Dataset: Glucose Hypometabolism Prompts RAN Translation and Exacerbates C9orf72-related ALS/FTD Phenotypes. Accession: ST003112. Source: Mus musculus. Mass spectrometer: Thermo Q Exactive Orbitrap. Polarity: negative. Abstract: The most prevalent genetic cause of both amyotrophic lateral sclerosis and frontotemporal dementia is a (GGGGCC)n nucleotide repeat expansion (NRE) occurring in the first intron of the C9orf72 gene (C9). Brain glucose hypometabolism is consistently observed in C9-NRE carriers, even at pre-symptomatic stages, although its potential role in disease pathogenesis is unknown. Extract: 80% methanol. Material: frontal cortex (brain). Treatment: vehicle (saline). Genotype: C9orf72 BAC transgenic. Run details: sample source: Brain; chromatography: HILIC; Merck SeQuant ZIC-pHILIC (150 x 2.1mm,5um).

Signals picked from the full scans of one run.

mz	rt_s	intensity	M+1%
132.048	684	7.4e4	-
304.061	684	7.1e4	-
163.040	684	5.3e4	-
343.117	684	3.4e4	-
108.045	684	3.2e4	-
232.979	684	2.7e4	-
122.025	685	2.4e5	-
265.067	685	1.6e5	-
233.155	685	1.2e5	-
132.239	685	1.1e5	-
316.048	685	9.5e4	-
303.023	685	8.7e4	-
390.036	685	7.1e4	-
117.056	685	7.0e4	-
379.034	685	5.9e4	-
257.078	685	2.8e4	-
71.014	686	3.1e5	-
295.003	686	1.7e5	-
238.976	686	1.6e5	-
636.199	686	1.5e5	-
310.963	686	1.3e5	-
131.823	686	1.1e5	-
267.072	686	1.0e5	-
441.051	686	9.0e4	-
440.052	686	7.6e4	-
151.040	686	7.4e4	-
139.004	686	7.2e4	-
230.007	686	7.1e4	-
428.040	686	6.9e4	-
275.088	686	6.5e4	-
383.552	686	3.5e4	-
230.022	686	2.6e4	-
266.005	687	2.3e5	-
179.119	687	1.5e5	-
137.036	687	1.3e5	-
386.097	687	1.1e5	-
143.071	687	9.1e4	-
551.123	687	7.4e4	-
193.024	687	7.1e4	-
229.998	687	3.5e4	-
344.968	687	3.5e4	-
282.944	688	3.5e5	-
302.099	688	3.2e5	-
394.099	688	2.4e5	-
418.069	688	2.2e5	-
266.940	688	2.2e5	-
154.012	688	1.8e5	-
390.071	688	1.3e5	-
312.094	688	1.3e5	-
306.047	688	1.0e5	-
580.122	688	9.7e4	-
159.030	688	9.3e4	-
299.036	688	9.1e4	-
283.029	688	7.9e4	-
277.033	688	3.5e4	-
397.079	690	3.6e5	10
165.040	690	2.7e5	-
395.063	690	2.7e5	-
346.984	690	2.5e5	-
125.024	690	2.2e5	-
366.108	690	2.1e5	-
132.040	690	2.1e5	-
259.057	690	1.6e5	-
229.083	690	1.4e5	-
201.026	690	1.4e5	-
136.991	690	1.2e5	-
190.952	690	1.2e5	-
251.052	690	1.1e5	-
216.013	690	1.1e5	-
163.025	690	8.6e4	-
158.046	690	6.9e4	-
173.056	690	6.3e4	-
192.988	690	4.1e4	-
112.012	690	3.9e4	-
89.002	690	2.8e4	-
284.267	690	2.6e4	-
269.088	691	1.7e5	-
132.014	691	1.1e5	-
222.062	691	8.3e4	-
151.061	691	8.1e4	-
221.066	691	6.9e4	-
151.051	691	6.0e4	-
252.004	692	3.6e5	-
295.031	692	2.0e5	-
142.051	692	1.8e5	-
122.025	692	1.7e5	-
247.049	692	1.5e5	-
203.067	692	1.3e5	-
155.046	692	9.6e4	-
394.067	692	9.3e4	-
415.005	692	8.3e4	-
247.093	692	6.1e4	-
272.088	692	4.8e4	-
128.074	692	2.8e4	-
226.057	692	2.6e4	-
309.047	692	2.2e4	-
379.069	693	3.8e5	12
308.099	693	2.1e5	-
285.073	693	1.4e5	-
378.072	693	1.3e5	-
468.129	693	1.1e5	-
407.094	693	9.5e4	-
140.035	693	9.4e4	-
254.078	693	8.1e4	-
206.030	693	7.3e4	-
396.083	693	7.3e4	-
171.139	693	7.2e4	-
341.051	693	6.9e4	-
357.104	693	6.8e4	-
415.123	693	6.1e4	-
361.007	693	5.8e4	-
261.059	693	5.2e4	-
116.983	693	5.0e4	-
162.041	693	4.9e4	-
378.098	693	2.5e4	-
287.065	694	2.1e5	-
100.004	694	7.4e4	-
127.040	694	7.0e4	-
232.979	694	4.7e4	-
185.057	694	4.6e4	-
187.072	694	4.3e4	-
242.052	694	2.3e4	-
217.989	696	3.0e5	-
144.066	696	3.0e5	-
444.032	696	1.8e5	-
179.049	696	1.3e5	-
447.096	696	1.3e5	-
380.083	696	1.1e5	-
316.044	696	9.7e4	-
154.014	696	9.7e4	-
189.053	696	8.0e4	-
278.088	696	4.9e4	-
120.012	696	4.3e4	-
295.966	696	4.2e4	-
209.009	696	3.8e4	-
243.062	697	2.2e5	-
422.050	697	1.8e5	-
219.978	697	1.7e5	-
141.009	697	1.6e5	-
237.989	697	1.0e5	-
704.088	697	1.0e5	-
563.069	697	9.9e4	-
125.900	697	9.0e4	-
845.107	697	6.5e4	-
175.988	697	6.0e4	-
326.110	697	5.3e4	-
171.103	697	5.1e4	-
126.056	697	4.9e4	-
174.992	697	4.9e4	-
351.099	697	4.3e4	-
166.051	697	4.3e4	-
314.029	697	4.2e4	-
89.002	697	3.8e4	-
138.056	697	3.6e4	-
108.045	697	3.4e4	-
148.033	698	2.1e5	-
278.034	698	1.4e5	-
170.997	698	1.1e5	-
448.113	698	1.0e5	-
187.988	698	8.1e4	-
340.997	698	6.7e4	-
585.051	698	6.2e4	-
218.031	698	6.2e4	-
239.171	698	5.3e4	-
407.107	698	5.0e4	-
184.061	698	4.8e4	-
171.077	698	4.5e4	-
118.023	698	4.4e4	-
101.061	698	4.4e4	-
159.066	698	4.3e4	-
154.087	698	4.2e4	-
172.025	698	4.1e4	-
250.145	698	3.9e4	-
127.997	698	2.8e4	-
140.016	699	2.3e5	-
337.078	699	2.0e5	-
140.055	699	1.8e5	-
275.125	699	1.6e5	-
260.088	699	1.1e5	-
123.020	699	1.1e5	-
383.047	699	9.5e4	-
558.132	699	7.7e4	-
88.988	699	7.4e4	-
301.052	699	7.3e4	-
265.019	699	6.9e4	-
103.004	699	4.8e4	-
89.046	699	3.9e4	-
216.062	699	3.5e4	-
109.029	699	3.0e4	-
99.045	700	1.3e5	-
560.080	700	1.2e5	-
142.998	700	7.6e4	-
282.076	700	7.5e4	-
441.068	700	6.8e4	-
353.073	700	6.6e4	-
96.987	700	3.5e4	-
119.025	700	3.1e4	-
117.075	700	3.1e4	-
453.045	700	2.9e4	-
258.038	702	3.6e5	-
351.069	702	2.2e5	-
266.088	702	1.8e5	-
390.081	702	1.7e5	-
318.059	702	1.5e5	-
362.049	702	1.1e5	-
418.076	702	7.7e4	-
156.066	702	7.6e4	-
169.087	702	5.3e4	-
438.102	702	4.5e4	-
349.094	702	4.3e4	-
666.218	702	3.8e4	-
213.026	702	3.6e4	-
86.025	702	3.5e4	-
151.026	702	3.2e4	-
478.090	703	3.1e5	17
405.044	703	2.9e5	-
212.963	703	2.5e5	-
326.961	703	2.4e5	-
445.052	703	2.1e5	-
282.999	703	1.6e5	-
554.114	703	1.3e5	-
306.989	703	1.3e5	-
123.009	703	1.3e5	-
433.086	703	8.8e4	-
425.016	703	8.8e4	-
536.096	703	7.8e4	-
419.023	703	7.3e4	-
230.973	703	7.0e4	-
270.968	703	5.8e4	-
147.946	703	4.9e4	-
392.013	703	4.8e4	-
273.073	703	4.8e4	-
475.026	703	4.3e4	-
131.046	703	4.0e4	-
182.046	703	3.6e4	-
127.999	703	3.6e4	-
150.002	703	3.2e4	-
437.033	703	3.2e4	-
179.035	703	3.2e4	-
237.125	703	3.2e4	-
313.004	703	2.9e4	-
200.056	704	1.6e5	-
421.039	704	1.4e5	-
460.992	704	1.3e5	-
384.977	704	1.2e5	-
376.065	704	1.2e5	-
366.966	704	9.5e4	-
371.019	704	8.9e4	-
472.062	704	8.8e4	-
334.008	704	8.4e4	-
125.900	704	7.5e4	-
270.932	704	5.3e4	-
152.996	704	4.9e4	-
169.098	704	4.9e4	-
268.983	704	4.5e4	-
115.076	704	4.4e4	-
137.987	704	4.4e4	-
125.047	704	3.2e4	-
564.027	704	3.2e4	-
181.014	704	3.1e4	-
150.056	704	3.0e4	-
459.031	705	3.0e5	12
211.001	705	2.9e5	-
99.006	705	2.2e5	-
253.009	705	2.0e5	-
122.025	705	1.8e5	-
379.028	705	1.7e5	-
346.032	705	1.1e5	-
387.014	705	8.5e4	-
311.015	705	8.2e4	-
135.045	705	7.2e4	-
515.033	705	6.9e4	-
154.051	705	4.4e4	-
423.008	705	4.2e4	-
131.071	705	4.0e4	-
133.052	705	3.2e4	-
303.049	706	9.8e4	-
233.078	706	8.2e4	-
364.052	706	8.0e4	-
131.091	706	5.1e4	-
506.021	706	3.7e4	-
171.066	708	9.6e4	-
365.002	708	5.2e4	-
166.054	708	4.9e4	-
95.025	708	4.7e4	-
337.042	709	5.3e4	-
368.036	710	2.1e5	-
221.060	710	1.8e5	-
665.214	710	1.4e5	-
426.042	710	1.3e5	-
179.014	710	9.7e4	-
125.900	710	9.0e4	-
315.060	710	8.2e4	-
152.035	710	7.4e4	-
558.064	711	3.1e5	-
71.014	712	3.3e5	-
196.023	712	2.3e5	-
253.050	715	1.5e5	-
182.013	715	1.4e5	-
72.009	715	4.3e4	-
122.025	716	1.9e5	-
164.035	716	5.4e4	-
385.129	716	5.2e4	-
120.038	717	3.4e5	-
207.051	717	2.2e5	-
228.028	717	1.4e5	-
427.066	717	1.1e5	-
164.071	717	1.1e5	-
308.073	717	4.6e4	-
498.077	718	3.0e5	-
70.030	718	2.3e5	-
387.045	718	1.9e5	-
116.007	718	1.3e5	-
116.934	718	6.2e4	-
373.047	718	5.7e4	-
173.794	719	1.8e5	-
178.044	719	1.5e5	-
158.082	719	1.4e5	-
623.052	721	1.1e5	-
157.015	721	9.7e4	-
141.019	721	7.8e4	-
174.067	722	3.3e5	-
174.020	722	1.8e5	-
174.096	722	1.5e5	-
96.993	722	1.4e5	-
151.040	722	8.5e4	-
273.966	722	8.1e4	-
272.008	722	6.1e4	-
174.072	723	1.6e5	-
283.264	723	1.3e5	-
568.101	723	1.1e5	-
130.040	723	6.6e4	-
418.075	723	3.9e4	-
129.056	724	1.9e5	-
613.140	724	1.2e5	-
221.025	724	1.2e5	-
156.998	724	1.0e5	-
99.020	724	5.6e4	-
261.038	724	4.4e4	-
112.015	724	3.3e4	-
243.027	726	1.8e5	-
258.038	726	6.1e4	-
127.040	726	5.7e4	-
127.997	726	2.2e4	-
131.035	727	3.0e5	-
201.026	727	1.4e5	-
156.912	727	5.9e4	-
233.077	727	3.9e4	-
250.145	727	3.9e4	-
138.031	727	3.4e4	-
154.015	728	2.9e5	-
239.034	728	2.6e5	-
628.056	728	6.4e4	-
152.035	728	5.9e4	-
232.979	728	5.8e4	-
336.062	728	5.1e4	-
642.083	728	4.8e4	-
179.014	729	9.4e4	-
125.900	729	7.5e4	-
118.022	729	6.6e4	-
260.089	729	6.2e4	-
113.036	729	5.8e4	-
156.005	729	5.4e4	-
618.085	729	5.3e4	-
803.104	729	5.2e4	-
609.082	729	5.0e4	-
242.080	729	4.8e4	-
467.035	729	4.7e4	-
338.989	729	3.6e4	-
180.059	729	3.4e4	-
117.075	729	3.3e4	-
137.003	729	3.1e4	-
185.057	729	3.0e4	-
166.014	729	2.4e4	-
366.068	730	2.4e5	16
99.006	730	2.3e5	-
384.078	730	1.4e5	-
98.967	730	1.1e5	-
522.087	730	9.5e4	-
113.055	730	5.2e4	-
102.028	730	4.5e4	-
83.025	730	4.2e4	-
100.986	730	3.9e4	-
390.981	730	3.7e4	-
142.997	730	2.7e4	-
404.060	732	2.8e5	-
231.027	732	1.7e5	-
361.018	732	6.2e4	-
174.992	732	5.0e4	-
188.056	732	4.0e4	-
379.028	732	4.0e4	-
369.022	732	3.6e4	-
139.999	732	3.4e4	-
302.533	733	3.7e5	26
192.023	733	1.1e5	-
85.029	733	8.6e4	-
159.030	733	6.7e4	-
294.000	733	5.7e4	-
203.067	733	4.8e4	-
421.039	733	3.8e4	-
